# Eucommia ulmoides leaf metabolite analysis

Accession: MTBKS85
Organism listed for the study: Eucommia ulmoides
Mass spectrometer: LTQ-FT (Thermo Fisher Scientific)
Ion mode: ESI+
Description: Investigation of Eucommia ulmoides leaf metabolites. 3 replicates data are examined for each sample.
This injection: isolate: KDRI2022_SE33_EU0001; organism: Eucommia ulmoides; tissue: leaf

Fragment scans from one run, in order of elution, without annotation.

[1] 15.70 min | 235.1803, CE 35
86.111 (100)

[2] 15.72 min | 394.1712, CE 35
358.859 (100), 311.014 (43), 197.001 (40), 340.786 (38), 214.100 (36), 322.970 (33), 179.142 (23), 385.055 (22), 377.149 (17), 358.217 (11), 376.100 (9), 370.092 (8), 304.068 (7), 209.207 (6)

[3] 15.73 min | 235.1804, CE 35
86.089 (100)

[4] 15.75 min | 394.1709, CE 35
359.062 (100), 197.038 (53), 214.102 (47), 311.010 (30), 179.149 (23), 340.770 (22), 377.073 (20), 322.941 (19), 385.100 (17), 370.350 (8), 209.131 (7), 304.264 (5), 376.224 (5)

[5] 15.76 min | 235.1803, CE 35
86.099 (100)

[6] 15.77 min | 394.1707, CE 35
358.825 (100), 197.066 (39), 214.134 (36), 385.099 (21), 179.083 (18), 311.064 (12), 377.147 (12), 323.034 (10), 340.930 (9), 376.148 (5)

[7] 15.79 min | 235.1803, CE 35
86.093 (100)

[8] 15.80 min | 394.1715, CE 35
358.824 (100), 197.056 (42), 214.043 (38), 385.053 (26), 377.088 (21), 179.059 (18), 310.929 (7), 322.952 (6), 304.066 (6), 376.230 (5), 341.072 (5), 296.255 (5)

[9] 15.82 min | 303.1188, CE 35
163.043 (100), 146.086 (12), 145.096 (6)

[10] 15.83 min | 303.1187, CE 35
163.065 (100), 146.050 (13), 145.091 (6)

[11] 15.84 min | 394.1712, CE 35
377.070 (100), 358.848 (82), 197.077 (29), 214.046 (24), 385.128 (24), 179.107 (15), 349.174 (5), 304.229 (5)

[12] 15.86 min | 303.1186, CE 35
163.058 (100), 146.071 (13), 145.093 (6)
